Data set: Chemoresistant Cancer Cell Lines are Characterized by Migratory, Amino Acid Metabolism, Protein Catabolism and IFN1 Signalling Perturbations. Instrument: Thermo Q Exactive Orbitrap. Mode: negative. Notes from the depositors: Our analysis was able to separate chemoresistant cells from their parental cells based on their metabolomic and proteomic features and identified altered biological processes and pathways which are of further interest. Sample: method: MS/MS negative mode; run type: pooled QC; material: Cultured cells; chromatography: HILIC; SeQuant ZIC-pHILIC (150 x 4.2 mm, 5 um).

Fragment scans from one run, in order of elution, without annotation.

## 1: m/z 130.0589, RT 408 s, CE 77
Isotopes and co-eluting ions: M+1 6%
(98.9067 54);(99.0812 8);(100.9043 100);(130.0589 8)

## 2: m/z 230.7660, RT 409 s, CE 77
(132.8676 100);(134.8650 2);(230.7665 2)

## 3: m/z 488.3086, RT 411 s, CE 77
(92.0674 9);(114.9360 100);(116.9343 24);(123.9017 18);(125.8996 6);(203.8684 26);(205.8675 11);(212.8347 10);(214.8316 3);(292.8010 5);(294.8004 5);(301.7665 6);(343.1060 2)

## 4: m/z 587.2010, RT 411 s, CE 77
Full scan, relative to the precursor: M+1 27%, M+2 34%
(92.0649 5);(92.0712 2);(114.9358 5);(116.9341 6);(132.8676 18);(134.8651 100)

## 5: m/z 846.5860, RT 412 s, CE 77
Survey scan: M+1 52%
(71.0138 2);(78.9589 100);(92.0688 6);(96.9697 3);(114.9360 8);(116.9340 2);(125.0008 12);(152.9958 3);(179.0105 2);(281.2481 48);(282.2516 10);(283.2636 2)

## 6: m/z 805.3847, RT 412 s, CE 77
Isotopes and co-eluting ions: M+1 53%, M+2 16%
(78.9588 100);(79.9572 92);(80.9647 7);(93.0344 41);(96.9599 7);(161.0307 4);(195.0445 14);(255.2333 10);(271.0744 4);(273.0914 6);(281.2474 13);(289.0873 5);(353.0059 4);(353.0485 84);(353.1971 5);(354.0514 12);(377.2484 4);(391.2548 3);(405.2784 4);(465.1541 5);(499.7370 4);(537.9265 5)

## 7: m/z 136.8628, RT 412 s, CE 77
(84.0500 1);(92.0680 1);(93.0347 1);(96.9353 1);(136.8625 100)

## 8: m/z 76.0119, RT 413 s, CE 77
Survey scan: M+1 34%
(64.0776 100)

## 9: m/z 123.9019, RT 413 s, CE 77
(60.0581 1);(72.0818 1);(92.0682 1);(108.0215 1);(123.9018 100)

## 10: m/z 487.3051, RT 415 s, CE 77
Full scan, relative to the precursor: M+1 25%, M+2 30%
(92.0646 4);(92.0706 4);(114.9361 100);(116.9343 25);(123.9017 16);(125.8994 6);(126.1322 2);(203.8686 24);(205.8663 13);(212.8345 9);(214.8318 6);(292.8019 4);(294.7998 5);(301.7663 4);(303.7650 3)

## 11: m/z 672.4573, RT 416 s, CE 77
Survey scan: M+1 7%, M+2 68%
(57.0307 6);(60.9389 6);(78.9589 12);(85.9401 6);(92.0636 11);(92.0699 26);(114.9360 100);(116.9344 44);(123.9016 14);(125.8992 8);(189.0041 7);(203.8687 29);(205.8667 30);(214.8317 15);(216.8301 7)

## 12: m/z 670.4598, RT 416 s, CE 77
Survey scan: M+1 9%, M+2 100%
(114.9360 100);(116.9341 42);(123.9013 18);(125.8996 12);(203.8687 42);(205.8665 23);(212.8334 17);(214.8310 16);(323.6660 7)

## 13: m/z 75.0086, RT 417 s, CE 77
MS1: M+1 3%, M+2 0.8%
(50.5855 9);(75.0086 100)

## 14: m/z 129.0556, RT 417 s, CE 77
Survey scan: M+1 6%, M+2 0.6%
(50.0035 17);(98.9064 100);(129.0553 74)

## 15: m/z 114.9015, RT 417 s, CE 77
(97.9312 1);(114.9015 100)

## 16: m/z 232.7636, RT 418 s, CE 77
(92.0657 3);(132.8676 66);(134.8652 100);(232.7633 3)

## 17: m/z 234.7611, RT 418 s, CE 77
(132.8676 17);(134.8651 100);(136.8625 46)

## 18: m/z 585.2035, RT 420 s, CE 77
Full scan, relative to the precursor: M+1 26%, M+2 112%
(78.9588 6);(92.0696 3);(114.9359 9);(116.9341 8);(132.8676 100);(134.8650 5);(205.8662 3)

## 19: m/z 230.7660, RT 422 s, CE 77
(132.8675 100)

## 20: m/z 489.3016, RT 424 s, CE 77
(92.0674 5);(114.9360 100);(116.9342 24);(123.9018 20);(125.8997 9);(203.8686 27);(205.8667 15);(212.8341 15);(214.8321 10);(292.8018 6);(294.7992 5);(301.7663 6);(303.7657 6)

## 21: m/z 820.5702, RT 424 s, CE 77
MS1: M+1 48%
(71.0136 4);(78.9589 100);(79.9573 5);(92.0641 4);(92.0706 6);(96.9696 2);(125.0006 12);(152.9956 5);(253.2174 2);(255.2325 24);(256.2358 5);(281.2481 26);(282.2505 7);(353.0457 3);(816.6503 2)

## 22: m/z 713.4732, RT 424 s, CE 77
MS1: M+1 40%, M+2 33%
(52.9343 9);(62.9349 7);(70.9046 8);(78.9590 14);(92.0673 100);(642.9400 10)

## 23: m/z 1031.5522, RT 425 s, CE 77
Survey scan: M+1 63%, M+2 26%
(79.9572 59);(80.9650 10);(93.0343 50);(94.0377 2);(195.0448 21);(196.0486 2);(271.0760 3);(272.0829 3);(273.0917 6);(289.0864 4);(353.0482 100);(354.0513 16)

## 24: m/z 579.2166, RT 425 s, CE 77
(65.0394 3);(71.0835 2);(78.9589 4);(79.9572 100);(80.9650 8);(93.0343 42);(114.9360 51);(116.9346 11);(123.9016 7);(125.9002 3);(143.1310 3);(183.8531 2);(195.0446 9);(203.8683 17);(205.8668 5);(212.8342 7);(214.8321 8);(273.0924 5);(353.0481 59);(354.0505 11)

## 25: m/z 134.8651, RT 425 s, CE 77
(107.0359 1);(134.8651 100)

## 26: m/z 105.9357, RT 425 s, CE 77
(59.0136 3);(63.9623 1);(71.0137 2);(74.9907 2);(92.0692 1);(105.9357 100)

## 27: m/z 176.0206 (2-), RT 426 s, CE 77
(79.9572 100);(80.9649 3);(81.9530 5);(98.0609 2);(176.0206 5);(243.0809 7);(271.0761 32);(272.0797 7);(287.0701 2);(352.0404 9)

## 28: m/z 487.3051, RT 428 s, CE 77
(78.9588 13);(79.9571 14);(91.0151 9);(92.0638 16);(92.0698 25);(114.9359 100);(116.9342 34);(117.8391 8);(123.9019 20);(138.0671 9);(167.9282 8);(203.8691 20);(256.9240 10)

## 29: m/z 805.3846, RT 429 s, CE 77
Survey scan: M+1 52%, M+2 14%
(65.0395 3);(78.9588 10);(79.9572 96);(80.9650 9);(92.0641 2);(92.0703 3);(93.0344 52);(195.0447 17);(196.0476 3);(271.0760 2);(272.0839 4);(273.0918 6);(289.0869 3);(353.0484 100);(354.0516 21)

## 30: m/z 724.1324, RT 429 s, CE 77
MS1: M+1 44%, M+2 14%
(65.0395 3);(79.9572 100);(80.9650 10);(93.0343 45);(108.9789 2);(156.9956 4);(171.8520 3);(181.0656 3);(195.0444 13);(273.0916 4);(327.6853 2);(353.0485 85);(354.0517 16);(671.1753 2)

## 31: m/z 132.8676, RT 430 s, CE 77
(65.0143 3);(92.0251 3);(107.0360 7);(132.8676 100)

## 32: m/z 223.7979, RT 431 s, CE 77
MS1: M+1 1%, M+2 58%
(81.0343 3);(83.0502 6);(92.0680 3);(123.9018 100);(125.8995 92);(223.7979 7)

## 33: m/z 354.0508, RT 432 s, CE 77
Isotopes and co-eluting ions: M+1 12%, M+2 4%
(65.0394 5);(66.0094 2);(79.9572 100);(80.9566 4);(80.9652 6);(81.9529 100);(81.9606 15);(82.9608 10);(92.0661 7);(92.0715 2);(93.0343 55);(94.0377 8);(121.0292 7);(195.0447 16);(196.0479 8);(197.0501 3);(272.0829 4);(273.0901 8);(289.0880 4);(331.1484 3)

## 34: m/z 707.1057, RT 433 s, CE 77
(57.4727 13);(79.9573 20);(92.0660 100);(99.7328 18);(125.8986 20)

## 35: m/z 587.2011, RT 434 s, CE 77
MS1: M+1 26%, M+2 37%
(88.0950 2);(92.0673 10);(114.9363 3);(116.9341 3);(132.8676 16);(134.8651 100);(482.0125 2)

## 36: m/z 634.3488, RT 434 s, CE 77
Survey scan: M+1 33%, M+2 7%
(79.9572 100);(149.9864 42);(182.0124 29);(183.0159 2)

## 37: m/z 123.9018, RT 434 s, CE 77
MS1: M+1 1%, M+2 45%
(51.0204 1);(117.9498 1);(120.9992 1);(123.9018 100)

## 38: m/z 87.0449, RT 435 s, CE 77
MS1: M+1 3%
(59.8183 2);(60.4736 1);(87.0450 100)

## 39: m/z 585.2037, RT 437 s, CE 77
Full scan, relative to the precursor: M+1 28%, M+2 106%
(92.0674 12);(114.9361 13);(116.9343 14);(125.8994 3);(132.8676 100);(134.8651 7);(155.1870 2);(205.8669 4);(295.7496 3)

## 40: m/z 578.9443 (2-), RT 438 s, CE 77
(92.0649 10);(94.9020 21);(94.9198 19);(95.9521 11);(96.9178 19);(111.9050 21);(114.9361 85);(116.9344 13);(121.9130 12);(123.9017 14);(126.8739 17);(127.8819 9);(128.8896 100);(130.8877 70);(137.9078 29);(139.9057 13);(163.9234 63);(165.9215 27);(201.8275 9);(203.8683 26);(205.8666 9);(212.8345 19)

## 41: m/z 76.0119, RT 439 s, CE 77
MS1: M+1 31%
(54.3858 100);(65.0595 98);(67.0889 97)

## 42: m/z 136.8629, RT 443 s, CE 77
(79.9574 1);(80.9649 1);(93.0345 1);(93.0457 2);(96.9354 1);(123.0324 1);(136.8625 100)

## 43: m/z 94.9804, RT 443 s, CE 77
(59.9670 4);(75.9621 6);(76.9699 100);(77.9694 5);(94.9804 46)

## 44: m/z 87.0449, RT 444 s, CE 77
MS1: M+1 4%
(59.8576 100);(71.0140 90)

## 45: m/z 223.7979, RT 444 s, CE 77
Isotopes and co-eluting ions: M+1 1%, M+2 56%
(81.0345 4);(83.0502 5);(92.0678 3);(123.9018 100);(125.8995 92);(223.7966 8)

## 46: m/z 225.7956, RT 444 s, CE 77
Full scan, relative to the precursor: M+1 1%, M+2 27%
(81.0343 5);(83.0500 10);(92.0658 3);(123.9018 24);(125.8995 100);(126.9032 2);(127.8971 26);(134.8650 3);(225.7959 6)

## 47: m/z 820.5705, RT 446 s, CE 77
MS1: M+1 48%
(71.0138 4);(78.9589 100);(101.9981 4);(125.0007 11);(152.9962 5);(255.2331 31);(281.2471 23);(282.2505 8);(316.7690 4);(435.8627 5);(635.3862 5);(641.4683 4)

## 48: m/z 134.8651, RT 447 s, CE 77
(92.0676 1);(134.8651 100)

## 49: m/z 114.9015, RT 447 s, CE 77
(73.9728 1);(96.9272 1);(97.9310 1);(114.9015 100)

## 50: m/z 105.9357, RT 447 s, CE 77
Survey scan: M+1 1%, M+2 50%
(50.6293 1);(57.3572 1);(63.9622 1);(72.3546 1);(87.7788 1);(103.9200 9);(105.9357 100)

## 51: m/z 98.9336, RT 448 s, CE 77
(60.9930 10);(80.9232 8);(91.9391 1);(92.0683 1);(98.9336 100)

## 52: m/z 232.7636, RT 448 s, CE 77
(132.8676 71);(134.8651 100);(232.7635 2)

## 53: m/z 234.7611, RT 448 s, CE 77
(132.8676 19);(134.8651 100);(136.8626 47)

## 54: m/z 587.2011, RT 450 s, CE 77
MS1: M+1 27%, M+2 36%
(92.0632 3);(92.0695 8);(132.8674 20);(134.8651 100)

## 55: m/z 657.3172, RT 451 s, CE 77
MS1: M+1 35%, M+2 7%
(64.0013 12);(79.9573 39);(92.0673 100);(125.0242 44);(141.8930 13);(204.9805 24);(304.1984 14);(331.9283 15);(541.5833 15);(601.7581 18)

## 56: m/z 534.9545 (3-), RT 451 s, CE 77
(111.9544 26);(128.8889 100);(130.8868 79);(136.8622 38);(167.9751 35);(175.3021 31);(180.9192 32);(315.5698 44);(754.2913 47)

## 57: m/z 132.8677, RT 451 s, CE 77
(79.9573 1);(92.0643 1);(92.0694 1);(95.9521 1);(132.8676 100)

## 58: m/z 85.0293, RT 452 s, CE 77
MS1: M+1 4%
(68.9561 20);(85.0293 100)

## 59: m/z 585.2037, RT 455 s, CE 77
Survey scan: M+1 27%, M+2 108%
(92.0674 10);(114.9359 5);(116.9340 5);(132.8676 100);(134.8652 7);(167.1897 2);(184.7772 2);(483.0472 2);(547.6279 2)

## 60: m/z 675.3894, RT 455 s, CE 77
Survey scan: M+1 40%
(79.9572 100);(80.9653 3);(92.0690 7);(166.0540 46);(167.0568 2)

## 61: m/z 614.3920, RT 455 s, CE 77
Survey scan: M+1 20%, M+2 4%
(79.9572 100);(81.9531 4);(166.0540 33);(167.0568 3)

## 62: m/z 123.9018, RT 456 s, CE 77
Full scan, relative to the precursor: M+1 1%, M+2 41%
(50.9590 1);(52.0467 1);(65.0148 1);(80.0125 1);(123.9018 100)

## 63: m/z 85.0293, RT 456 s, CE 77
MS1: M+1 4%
(59.9159 86);(70.3590 75);(75.4251 100)
